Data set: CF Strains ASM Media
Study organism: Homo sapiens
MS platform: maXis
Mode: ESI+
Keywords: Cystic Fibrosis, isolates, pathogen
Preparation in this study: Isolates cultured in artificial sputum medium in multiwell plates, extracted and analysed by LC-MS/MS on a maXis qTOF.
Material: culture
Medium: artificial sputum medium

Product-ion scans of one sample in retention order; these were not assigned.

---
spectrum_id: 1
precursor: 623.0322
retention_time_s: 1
mass_to_charge: [274.9269,288.9314,290.9250,308.9276,351.9662,391.9705,393.9670,411.9761,413.9745,455.9749,456.0011,458.9742,475.9945,477.9867,540.0098,558.0204,559.0089,623.0337]
RelativeIntensity: [26.2,22.7,17.4,17.1,23.9,17.1,20.7,21.2,31.5,19.6,32.0,18.6,48.3,39.0,70.5,26.4,20.2,100.0]

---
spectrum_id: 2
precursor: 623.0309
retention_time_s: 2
mass_to_charge: [149.9500,186.9601,311.9521,311.9784,353.9547,393.9687,395.9531,455.9893,457.9924,477.9884,478.9736,496.0062,540.0068,558.0112,558.1011,559.0233,623.0295]
RelativeIntensity: [17.0,17.0,11.2,20.5,24.7,12.5,16.5,27.4,13.3,25.3,12.8,14.4,75.5,45.7,16.7,17.6,100.0]

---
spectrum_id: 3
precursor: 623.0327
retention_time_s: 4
mass_to_charge: [168.1040,248.9786,353.9488,393.9769,395.9622,413.9823,415.9716,416.9508,436.9554,455.9887,476.0041,477.9905,520.0065,540.0088,541.0009,558.0184,619.7510,623.0363]
RelativeIntensity: [33.3,29.1,25.7,59.1,34.2,37.6,28.7,22.0,23.6,22.8,33.8,35.0,23.2,100.0,52.8,56.2,35.0,97.0]

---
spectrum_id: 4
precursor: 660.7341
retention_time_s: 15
mass_to_charge: [174.8942,176.8906,196.8784,270.8729,298.8253,316.8354,318.8323,365.1058,366.1128,381.0800,382.0922,382.8645,383.0833,414.8138,442.7985,544.7517,562.7656,566.7134]
RelativeIntensity: [13.6,18.1,18.6,18.4,23.4,100.0,30.9,54.4,11.4,48.3,16.6,11.7,23.8,13.3,10.6,14.2,14.6,10.9]

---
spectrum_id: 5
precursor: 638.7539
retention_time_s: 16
mass_to_charge: [174.8977,176.8968,180.9034,196.8764,276.8434,282.8486,294.8558,296.8548,300.8611,365.1075,366.1041,381.0829,420.8156,442.8037,458.7788,502.7384,540.7883,594.7101]
RelativeIntensity: [39.1,19.1,23.9,60.2,28.4,13.2,100.0,27.9,65.4,39.7,15.3,57.7,21.3,38.7,17.8,15.6,22.3,13.7]

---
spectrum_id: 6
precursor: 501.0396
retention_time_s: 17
mass_to_charge: [156.0424,158.9217,160.9235,164.9290,180.9023,185.0431,186.0541,196.8764,203.0519,204.0572,266.8732,284.8858,304.8330,320.8234,365.1064,366.1079,367.1109,381.0809]
RelativeIntensity: [10.4,29.6,8.6,10.7,7.6,19.2,7.4,11.8,56.7,5.6,14.4,14.9,9.4,7.0,100.0,17.0,5.7,12.1]

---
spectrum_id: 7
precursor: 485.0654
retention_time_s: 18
mass_to_charge: [129.8758,130.1002,140.0681,142.9479,144.0793,185.0431,186.0427,187.8888,196.8805,202.1126,203.0523,204.0550,220.8931,270.1202,365.1059,365.1455,366.1096,367.1059]
RelativeIntensity: [2.8,2.6,3.5,9.5,2.5,28.4,5.3,2.5,6.3,2.5,51.2,9.5,2.8,2.9,100.0,9.2,23.2,7.1]

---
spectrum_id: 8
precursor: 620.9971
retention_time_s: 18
mass_to_charge: [158.9221,164.9313,176.8939,180.9030,182.9034,196.8764,203.0501,260.8699,262.8709,278.8801,365.1049,381.0846,382.0853,383.0879,404.8468,426.8186,477.9863,558.0326]
RelativeIntensity: [28.1,32.2,9.6,100.0,11.7,10.6,17.8,46.5,12.8,62.2,37.1,45.9,12.1,10.7,14.4,13.3,12.3,10.8]

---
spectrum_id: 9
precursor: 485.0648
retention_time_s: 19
mass_to_charge: [124.9351,140.0672,142.9471,144.0730,158.9203,164.9255,185.0412,193.0102,196.8805,203.0529,204.0543,221.0566,249.1259,255.1514,365.1069,366.1087,367.1166,368.0937]
RelativeIntensity: [5.9,2.4,12.4,2.5,4.9,2.9,26.3,3.2,4.3,57.5,10.4,2.5,3.0,3.1,100.0,26.6,3.7,4.0]

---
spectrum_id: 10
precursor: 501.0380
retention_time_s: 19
mass_to_charge: [142.9448,143.0095,158.9213,160.9230,164.9297,182.9024,185.0400,203.0527,205.0537,284.1633,284.8937,286.0765,304.8344,365.1051,366.1071,368.8289,381.0757,382.0811]
RelativeIntensity: [7.0,6.6,47.7,10.6,20.7,8.8,25.3,43.3,8.3,5.7,7.1,5.2,6.5,100.0,16.8,5.2,13.0,5.8]

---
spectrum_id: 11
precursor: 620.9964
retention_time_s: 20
mass_to_charge: [158.9230,164.9237,174.9007,180.9014,182.8982,185.0401,203.0515,260.8674,265.9447,278.8820,280.8775,365.1044,366.1078,381.0779,382.0756,475.9931,477.9826,540.0044]
RelativeIntensity: [20.4,18.1,16.1,100.0,14.6,14.1,21.9,27.9,15.5,46.0,12.4,89.0,15.6,42.9,14.1,18.6,25.0,41.1]

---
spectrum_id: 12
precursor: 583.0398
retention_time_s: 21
mass_to_charge: [142.9472,185.0408,203.0540,204.0570,278.0044,365.1051,365.1762,366.1104,387.0846,485.0670]
RelativeIntensity: [2.0,9.2,16.0,2.1,2.8,100.0,3.1,18.4,3.3,2.9]

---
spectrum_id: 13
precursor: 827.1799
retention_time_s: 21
mass_to_charge: [269.7704,365.1030,366.1091,367.1090,381.0815,382.0781,382.8558,383.9707,385.9904,485.0626,486.0633]
RelativeIntensity: [7.2,100.0,32.3,9.8,9.5,5.8,4.6,4.7,7.2,48.9,9.7]

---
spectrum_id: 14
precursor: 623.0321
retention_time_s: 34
mass_to_charge: [125.9950,182.1029,196.8624,205.9883,230.0410,272.8483,283.0891,288.9989,352.9488,365.1014,414.9655,415.9732,416.9601,455.9891,477.9884,540.0114,558.0219,623.0338]
RelativeIntensity: [29.9,22.8,18.5,18.0,18.5,17.5,17.5,17.5,18.3,18.0,17.7,43.7,25.7,21.4,43.4,100.0,57.7,85.2]

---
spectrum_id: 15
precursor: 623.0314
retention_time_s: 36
mass_to_charge: [207.9500,258.0268,269.9372,288.9323,310.9924,329.9568,353.9519,393.9673,413.9755,415.9781,455.9861,477.9956,540.0087,540.5187,541.0062,558.0182,616.0534,623.0320]
RelativeIntensity: [15.0,16.3,16.3,16.5,24.0,13.2,12.7,34.6,25.3,16.5,33.3,26.4,70.0,16.8,22.7,49.3,21.7,100.0]

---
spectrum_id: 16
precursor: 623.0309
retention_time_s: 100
mass_to_charge: [269.9273,311.9431,331.9519,331.9731,353.9558,394.0226,416.9678,430.0998,456.0475,475.9966,477.9929,478.9742,540.0051,540.9971,542.0216,544.5699,558.0171,623.0295]
RelativeIntensity: [14.4,15.8,16.2,14.7,28.0,17.8,14.4,14.9,15.3,29.3,29.3,18.0,71.3,15.6,22.7,14.7,32.4,100.0]

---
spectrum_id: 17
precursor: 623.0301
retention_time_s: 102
mass_to_charge: [125.9915,205.0053,230.9705,248.9063,290.9298,312.0168,373.9693,415.9735,431.0649,455.9955,475.9948,477.9881,486.1765,540.0072,541.0113,558.0215,559.0164,623.0314]
RelativeIntensity: [24.9,22.0,18.7,17.3,24.9,16.8,18.2,38.5,17.1,36.3,21.1,61.5,19.5,86.2,25.5,25.5,21.1,100.0]

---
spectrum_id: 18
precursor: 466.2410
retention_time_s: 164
mass_to_charge: [116.0793,129.1014,142.1218,143.1172,187.1442,188.1447,213.0852,215.1369,216.1461,240.1336,245.0825,275.1736,305.6868,353.1535,359.1793,404.2115,415.7353,443.1704]
RelativeIntensity: [11.2,39.5,18.5,24.1,100.0,16.7,25.8,19.0,14.1,15.5,10.5,27.9,13.0,10.6,34.3,13.0,12.3,25.3]

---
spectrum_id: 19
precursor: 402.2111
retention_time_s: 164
mass_to_charge: [100.0754,101.0744,117.0989,124.1145,127.0840,131.0336,148.1105,180.0966,186.0924,187.1442,211.1500,217.1246,240.1379,258.1436,276.1556,298.1092,314.1284,351.6833]
RelativeIntensity: [14.1,25.1,14.5,13.9,15.0,14.3,13.9,13.1,16.9,100.0,13.3,13.3,14.5,23.0,15.6,12.9,15.4,14.6]

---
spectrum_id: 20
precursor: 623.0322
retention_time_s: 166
mass_to_charge: [145.9989,191.9595,207.2228,225.0992,227.0929,252.0493,257.1144,384.6718,412.0916,432.2173,442.1925,455.9778,456.9901,477.9920,479.9857,539.9993,558.0187,623.0294]
RelativeIntensity: [20.3,21.3,21.6,20.6,20.6,20.6,21.0,22.9,24.5,21.3,21.6,46.5,50.7,40.7,26.1,89.1,26.5,100.0]

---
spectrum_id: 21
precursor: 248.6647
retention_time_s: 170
mass_to_charge: [91.0525,95.0562,104.1114,110.0714,120.0796,123.1132,125.0729,132.0801,153.0891,160.1136,164.1171,175.0163,209.1418,210.1401,214.1558,215.0819,231.1215,237.1312]
RelativeIntensity: [7.9,8.9,8.8,100.0,11.3,10.3,12.2,8.3,8.8,8.6,33.3,10.4,20.0,8.9,8.6,8.8,9.3,9.6]

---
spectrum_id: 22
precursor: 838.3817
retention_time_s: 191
mass_to_charge: [213.0830,215.1407,231.0974,342.1302,343.1297,344.1381,425.1589,427.2163,443.1750,538.2564,557.2643,606.2371,624.2540,625.2507,639.3180,657.3051,821.3860,838.3793]
RelativeIntensity: [30.4,19.9,23.6,54.7,19.3,16.8,17.8,14.1,32.9,15.5,25.5,26.7,100.0,44.7,18.8,19.7,20.9,21.1]

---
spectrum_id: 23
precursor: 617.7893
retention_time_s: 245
mass_to_charge: [130.0592,132.1054,136.0709,152.1436,156.0796,177.1052,187.1535,209.1049,217.0805,229.1185,303.1444,324.1765,343.1761,352.1976,392.1776,428.2257,483.0386,491.2605]
RelativeIntensity: [50.8,57.0,59.4,50.8,49.2,53.1,55.5,55.5,49.2,68.0,50.0,68.8,53.9,59.4,100.0,50.0,56.2,54.7]

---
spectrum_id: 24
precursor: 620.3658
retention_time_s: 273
mass_to_charge: [123.0934,127.0459,129.1043,136.0761,214.9391,279.0030,325.9542,373.9619,374.2555,393.9668,415.2124,422.0003,455.9751,475.9925,477.9891,478.8755,540.0090,558.0062]
RelativeIntensity: [30.9,30.9,29.0,39.1,30.9,28.5,35.3,31.4,31.9,60.9,30.9,29.5,38.2,35.7,31.4,32.4,100.0,63.3]

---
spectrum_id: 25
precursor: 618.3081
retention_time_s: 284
mass_to_charge: [187.1428,213.0896,222.9095,268.8278,273.2490,301.1681,322.1148,357.2557,380.8836,382.9736,417.1184,427.2187,500.5522,521.9180,527.2905,541.2627,549.5352,610.7213]
RelativeIntensity: [52.6,54.7,48.4,54.7,100.0,53.7,64.2,58.9,61.0,48.4,64.2,57.9,49.5,56.8,51.6,58.9,51.6,49.5]

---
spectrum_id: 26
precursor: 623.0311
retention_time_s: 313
mass_to_charge: [86.0935,216.9080,218.0894,291.9668,393.9726,402.8109,411.2123,413.9725,416.9661,427.0957,475.9890,477.9893,478.9746,540.0103,541.0082,558.0130,581.2527,623.0316]
RelativeIntensity: [16.6,15.8,15.5,18.2,33.7,16.6,19.8,27.5,19.5,15.8,16.3,50.6,28.4,55.9,17.1,26.5,15.8,100.0]

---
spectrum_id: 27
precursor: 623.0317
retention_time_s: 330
mass_to_charge: [107.0835,119.0515,169.0977,245.9453,269.9348,352.0189,363.7589,371.9710,393.9731,415.9684,455.9859,457.9835,540.0019,540.5925,540.9938,541.9383,586.2667,623.0311]
RelativeIntensity: [30.4,27.1,37.4,38.8,53.2,29.9,30.8,29.9,73.3,30.8,43.0,42.0,100.0,29.0,31.3,37.8,26.6,89.7]

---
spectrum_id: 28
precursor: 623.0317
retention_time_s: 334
mass_to_charge: [167.9390,167.9905,184.9681,270.9700,321.1522,353.9569,393.9649,412.2809,414.9653,415.9748,455.9882,475.9930,477.9833,540.0057,558.0176,621.4182,621.4768,623.0289]
RelativeIntensity: [20.7,19.8,19.5,18.9,18.5,22.5,42.0,19.2,18.9,26.8,17.9,31.0,42.9,72.6,43.8,64.2,20.7,100.0]

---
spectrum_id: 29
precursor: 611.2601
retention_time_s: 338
mass_to_charge: [83.9581,85.1004,123.1155,225.0455,247.2296,261.8790,271.2221,283.2291,285.2422,286.2450,330.9655,360.1509,371.1510,394.1565,401.9933,422.0657,456.2087,474.9731]
RelativeIntensity: [15.3,15.5,14.2,13.7,14.4,13.1,13.7,16.4,100.0,22.8,14.0,13.1,14.4,13.3,14.6,13.3,18.0,14.9]

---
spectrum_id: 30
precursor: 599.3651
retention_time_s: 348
mass_to_charge: [95.0969,109.1077,187.1183,191.1094,204.1216,205.1932,212.1651,223.0698,229.1705,266.0776,273.0257,299.2566,300.2630,301.1156,333.1715,361.2231,453.1911,507.1292]
RelativeIntensity: [12.8,14.0,11.7,10.7,11.3,10.7,10.5,13.4,10.5,11.1,12.8,100.0,16.9,17.7,11.5,11.1,10.5,12.3]

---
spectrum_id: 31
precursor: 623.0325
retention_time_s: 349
mass_to_charge: [151.1474,155.0136,165.1684,225.1320,299.2582,323.1067,393.9750,413.9762,453.1887,455.9952,475.9945,477.9855,539.1422,540.0060,540.0602,540.8605,541.0015,623.0331]
RelativeIntensity: [12.8,17.9,12.4,11.9,100.0,15.0,12.6,13.1,15.5,15.2,24.1,15.5,11.9,43.6,11.7,12.1,21.5,40.8]

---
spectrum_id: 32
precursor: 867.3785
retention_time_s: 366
mass_to_charge: [109.1006,228.1454,241.2450,279.1956,397.2604,437.1922,438.1925,439.2024,446.6636,449.2426,453.1675,454.1697,454.2715,455.1663,455.2241,479.2357,613.2045,810.6279]
RelativeIntensity: [3.4,2.9,3.1,3.1,3.5,15.9,3.2,3.1,3.6,3.5,100.0,31.6,2.9,15.1,3.4,3.1,3.1,2.9]

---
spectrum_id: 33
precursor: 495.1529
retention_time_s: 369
mass_to_charge: [83.0626,132.1076,165.1098,175.1453,193.0517,203.0207,209.1617,270.9309,303.1100,366.8896,371.0209,416.2300,422.1598,437.1945,437.2747,438.1933,439.0975,455.3304]
RelativeIntensity: [14.1,11.7,9.5,12.8,10.8,10.1,10.1,11.2,12.6,11.5,14.1,10.4,13.4,100.0,14.1,75.3,10.1,13.0]

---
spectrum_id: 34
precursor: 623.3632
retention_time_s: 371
mass_to_charge: [85.0253,125.9929,127.0380,129.1021,177.0021,192.1055,208.9720,216.9900,277.1407,299.2573,300.2628,309.9522,324.1432,327.2577,413.9724,437.1935,540.0048,558.0146]
RelativeIntensity: [30.1,26.8,43.7,32.4,34.3,37.1,32.4,29.6,42.7,70.4,27.2,31.9,32.4,41.8,31.9,82.7,100.0,33.8]

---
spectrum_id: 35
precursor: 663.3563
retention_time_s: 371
mass_to_charge: [136.0643,137.1284,143.1594,150.0108,256.8658,299.2611,343.7032,349.0064,396.1284,405.2122,409.1618,437.1909,438.1983,439.1960,485.2479,489.1880,510.7932,663.3555]
RelativeIntensity: [12.3,13.4,15.6,13.8,12.7,13.0,14.3,23.1,14.1,11.9,23.7,28.6,16.9,15.8,13.0,12.5,12.3,100.0]

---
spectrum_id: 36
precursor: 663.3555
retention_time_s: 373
mass_to_charge: [134.0499,215.2016,277.1734,313.2738,341.2752,348.9376,349.0060,349.0527,351.0015,418.9923,437.1895,439.2126,453.1993,484.2274,490.9614,505.9660,606.9743,663.3568]
RelativeIntensity: [12.9,12.0,11.6,16.4,21.8,11.8,25.8,13.8,13.1,13.8,63.8,14.0,11.8,11.6,14.9,12.4,12.4,100.0]

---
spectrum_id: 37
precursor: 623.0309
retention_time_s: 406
mass_to_charge: [186.9605,249.0379,273.1569,276.0491,278.2862,314.9554,331.9613,337.2036,351.9595,393.9699,409.8104,421.0615,456.0344,477.9889,540.0067,558.0081,574.0524,623.0323]
RelativeIntensity: [20.6,17.4,17.7,24.0,18.7,19.6,17.7,20.6,18.4,17.7,24.7,21.5,23.1,100.0,59.5,44.0,17.7,46.8]

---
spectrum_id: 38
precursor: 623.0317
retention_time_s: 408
mass_to_charge: [145.9940,171.9530,268.9973,269.9468,271.9362,288.0095,310.9467,313.1343,329.9753,331.9570,375.8993,389.0818,448.9098,477.9876,537.0025,540.0070,621.4575,623.0276]
RelativeIntensity: [23.5,19.1,23.1,27.4,23.5,24.6,19.1,24.6,26.0,26.4,19.5,20.9,22.0,34.7,21.7,69.7,26.4,100.0]

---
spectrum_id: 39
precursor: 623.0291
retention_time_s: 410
mass_to_charge: [184.0690,186.9660,229.9565,250.9128,273.1701,331.9498,352.9330,393.9719,413.9800,422.9441,475.9941,477.9945,510.2987,540.0049,541.0126,558.0094,621.5120,623.0306]
RelativeIntensity: [24.1,23.3,28.4,25.4,30.6,40.5,27.2,23.3,35.3,25.4,25.9,44.8,31.0,100.0,53.0,37.1,24.6,29.7]

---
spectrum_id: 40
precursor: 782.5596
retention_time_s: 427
mass_to_charge: [146.9803,184.0736,245.0731,265.1445,283.1588,286.9344,475.3282,477.0807,506.7709,578.5048,598.4873,633.0822,644.1587,654.6393,661.3445,685.2715,725.4861,782.5604]
RelativeIntensity: [12.2,100.0,8.7,9.6,9.1,12.0,8.9,8.7,9.4,10.0,8.7,9.8,12.8,9.3,12.4,9.8,9.1,9.1]

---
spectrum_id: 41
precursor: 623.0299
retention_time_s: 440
mass_to_charge: [116.9999,162.0538,226.9820,252.8166,269.9959,297.7317,369.0630,393.9731,413.9857,415.9582,415.9987,429.4321,457.9962,480.0073,540.0057,541.0117,558.0079,623.0336]
RelativeIntensity: [25.0,26.0,34.5,25.0,25.5,34.0,33.0,42.5,26.0,25.5,26.0,27.5,28.5,27.0,77.5,37.0,26.0,100.0]

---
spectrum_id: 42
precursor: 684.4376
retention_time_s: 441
mass_to_charge: [129.1021,157.1344,162.0183,178.1149,242.2804,248.8091,249.2137,310.0291,353.2319,368.9828,370.3128,397.3913,413.2625,442.3094,465.1255,492.7467,513.1453,684.4385]
RelativeIntensity: [16.8,18.0,13.6,16.8,12.7,15.5,14.9,14.2,11.4,12.3,10.4,14.9,12.3,12.7,11.4,11.1,10.8,100.0]

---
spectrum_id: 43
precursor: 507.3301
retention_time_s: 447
mass_to_charge: [103.9006,136.0480,136.0688,138.1193,149.0821,155.0135,155.0630,185.0736,202.9865,235.1064,243.1196,301.1473,313.2996,376.1460,413.8120,422.2231,504.3394,507.3287]
RelativeIntensity: [9.4,11.8,11.8,14.6,8.6,11.0,12.4,10.0,8.2,9.0,8.4,11.4,8.0,11.6,9.6,8.8,9.8,100.0]

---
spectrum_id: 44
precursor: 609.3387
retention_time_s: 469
mass_to_charge: [159.1191,177.1317,186.0457,200.8539,233.0020,256.8242,272.1296,278.1205,282.8377,283.2591,296.2585,309.2104,420.1809,444.8546,467.3745,467.4518,592.6949,609.3397]
RelativeIntensity: [8.9,6.3,10.6,7.6,8.5,9.2,6.3,7.9,7.3,8.3,7.8,9.2,7.5,7.8,6.8,7.6,6.5,100.0]

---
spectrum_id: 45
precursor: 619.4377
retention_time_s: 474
mass_to_charge: [97.0629,167.9982,184.0716,209.9527,242.2802,258.8701,264.2647,286.3116,310.9850,353.9531,413.9660,476.0129,478.0022,540.0082,540.0560,555.2861,572.7385,619.4377]
RelativeIntensity: [39.4,30.0,38.1,40.6,33.7,35.0,31.2,57.5,34.4,31.9,37.5,31.9,31.2,100.0,39.4,33.1,36.3,52.5]

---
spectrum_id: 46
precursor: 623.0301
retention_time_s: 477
mass_to_charge: [121.0990,167.9957,175.1346,191.1175,263.1994,289.9423,296.3304,316.9403,353.9457,373.9646,415.9843,441.3064,452.3403,455.9962,477.9809,540.0039,621.4208,623.0349]
RelativeIntensity: [28.7,30.4,29.8,35.9,33.7,30.4,37.0,31.5,30.9,34.8,39.8,30.4,37.6,66.8,50.3,48.1,33.2,100.0]

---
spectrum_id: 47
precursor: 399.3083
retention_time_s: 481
mass_to_charge: [109.0633,136.0110,184.0721,212.9940,213.0869,217.1979,247.2377,250.2568,264.2778,285.9959,299.1638,331.2116,337.2003,339.2271,343.2169,360.2869,370.3512,399.3082]
RelativeIntensity: [10.7,5.8,9.7,9.5,10.4,9.7,6.7,4.0,9.0,8.3,6.9,9.2,8.5,8.6,5.3,8.8,7.9,100.0]

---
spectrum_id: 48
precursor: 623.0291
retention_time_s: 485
mass_to_charge: [80.9438,87.0422,155.0085,185.1330,186.9604,252.2788,296.2926,309.3361,311.1919,311.2515,390.3844,392.2601,411.9700,415.9821,478.0032,540.0121,620.3772,623.0358]
RelativeIntensity: [38.0,41.3,38.7,42.0,40.0,48.0,45.3,42.7,42.0,34.7,38.7,38.7,42.7,40.7,49.3,48.7,36.0,100.0]

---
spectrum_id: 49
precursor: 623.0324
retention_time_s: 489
mass_to_charge: [125.9941,139.1517,142.9478,146.0638,186.9662,227.1320,264.2718,327.1688,409.1111,413.9824,457.9842,477.9825,478.9883,480.5349,540.0099,558.0093,608.0428,623.0385]
RelativeIntensity: [25.9,33.8,28.7,26.4,32.4,27.3,100.0,32.4,25.9,27.8,46.3,39.8,25.0,25.5,57.4,34.3,25.5,73.6]

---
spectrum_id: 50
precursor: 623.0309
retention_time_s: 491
mass_to_charge: [141.9869,171.1383,197.0439,204.9742,245.9798,253.2630,269.9407,291.2304,395.9704,413.9791,415.9754,439.4216,477.9853,519.9814,540.0062,542.0638,558.0340,623.0333]
RelativeIntensity: [38.7,45.8,41.3,47.1,36.1,50.3,35.5,37.4,38.7,44.5,36.8,41.9,57.4,38.1,65.8,41.3,61.3,100.0]

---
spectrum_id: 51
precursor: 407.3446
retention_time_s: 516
mass_to_charge: [89.0599,100.9495,165.1277,184.0260,184.0730,209.1358,262.2493,264.2690,265.2681,267.0936,292.3033,322.2613,346.2286,365.2163,381.1516,381.2331,405.2643,405.2963]
RelativeIntensity: [20.0,16.7,11.6,15.6,100.0,9.1,13.4,53.0,13.6,9.4,10.0,11.1,10.5,9.1,13.8,9.1,10.7,10.5]

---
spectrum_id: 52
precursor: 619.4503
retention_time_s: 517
mass_to_charge: [163.1108,175.1336,187.0613,231.1550,239.2333,264.2702,265.2483,266.2172,345.0940,404.3204,407.4521,422.3437,443.2550,539.9965,540.0660,605.6088,617.3815,619.4425]
RelativeIntensity: [57.1,100.0,44.7,62.5,49.1,45.5,55.4,58.1,55.4,64.3,67.9,39.3,44.7,95.6,42.8,50.0,40.2,40.2]

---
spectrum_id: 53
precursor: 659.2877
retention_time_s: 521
mass_to_charge: [117.0947,117.9545,127.0349,166.1204,189.1635,262.8517,349.6921,396.2355,439.2050,495.2680,568.7980,582.2473,583.2398,585.4734,638.3062,639.3017,640.3009,659.2875]
RelativeIntensity: [5.4,3.7,4.8,3.8,4.3,3.6,3.6,3.7,5.1,5.8,3.6,19.2,3.8,4.4,3.8,10.1,3.7,100.0]

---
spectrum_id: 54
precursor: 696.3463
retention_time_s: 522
mass_to_charge: [111.0822,184.0814,204.0872,290.3153,310.2045,393.0764,424.2212,426.8660,461.3611,480.2431,581.2386,582.2501,637.2996,658.4655,659.2862,659.3907,660.2941,693.6761]
RelativeIntensity: [8.4,8.2,8.7,8.2,7.5,7.5,7.9,10.9,8.1,9.6,35.3,18.0,19.5,7.8,100.0,7.9,8.8,7.8]

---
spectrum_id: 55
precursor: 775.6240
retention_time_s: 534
mass_to_charge: [59.0332,80.9511,104.1095,118.0927,124.9997,131.0861,146.9791,171.0629,184.0739,185.0757,186.0729,263.0289,337.2698,577.9318,592.5553,633.6082,707.4235,775.6343]
RelativeIntensity: [8.6,9.1,8.1,9.7,15.7,8.1,9.2,7.5,100.0,7.2,7.0,10.0,8.8,7.0,8.1,9.2,8.1,12.7]

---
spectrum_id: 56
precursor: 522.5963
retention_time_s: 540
mass_to_charge: [93.0705,139.0555,157.0298,184.0745,211.0605,254.2949,256.2959,270.3184,282.3067,295.0283,295.1854,364.2520,395.8752,459.4158,509.0784,519.3013,520.5844,522.5964]
RelativeIntensity: [5.0,6.9,5.1,5.6,5.1,6.4,4.8,12.1,6.1,6.4,5.2,4.7,5.5,4.8,6.0,5.5,5.5,100.0]

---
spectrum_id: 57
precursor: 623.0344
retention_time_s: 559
mass_to_charge: [82.0656,184.0584,264.2693,266.2648,282.2817,283.2729,291.9411,292.9188,393.9871,415.9788,475.9873,540.0095,558.0383,614.4611,619.4330,620.3890,621.2699,623.0385]
RelativeIntensity: [23.8,26.2,100.0,24.2,52.0,26.6,26.2,25.4,33.3,59.5,28.2,32.9,22.6,23.4,22.2,42.5,24.2,85.0]

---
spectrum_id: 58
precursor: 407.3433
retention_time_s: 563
mass_to_charge: [153.0204,184.0745,186.2221,193.0517,242.2558,245.1852,256.1017,257.0187,264.2682,265.2741,281.1122,301.1164,338.1682,359.3555,368.3760,385.1163,389.2977,405.3001]
RelativeIntensity: [9.6,100.0,17.0,10.8,9.4,9.2,9.4,12.6,62.2,11.5,9.2,9.2,14.2,11.7,11.0,10.6,13.8,9.4]

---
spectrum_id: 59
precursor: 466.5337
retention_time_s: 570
mass_to_charge: [109.1047,121.1077,154.9071,214.2505,235.0668,242.2905,267.2688,278.2895,296.2927,324.1514,348.2952,383.1875,389.3484,411.2201,423.2874,464.2811,464.5167,466.5334]
RelativeIntensity: [8.0,9.2,5.4,5.1,7.9,7.7,5.2,5.9,8.1,9.0,8.8,5.9,5.8,9.0,5.6,8.1,5.8,100.0]

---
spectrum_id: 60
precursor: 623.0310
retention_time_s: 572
mass_to_charge: [152.1363,165.1939,172.1302,219.1016,219.1267,231.9048,253.1010,264.2688,265.2702,270.0022,336.2115,352.2125,407.0023,456.9867,540.0020,558.0139,606.3665,623.0338]
RelativeIntensity: [20.7,21.4,28.1,20.0,22.7,20.3,24.1,100.0,32.2,21.0,21.0,20.0,20.7,20.0,21.0,38.3,20.0,32.9]
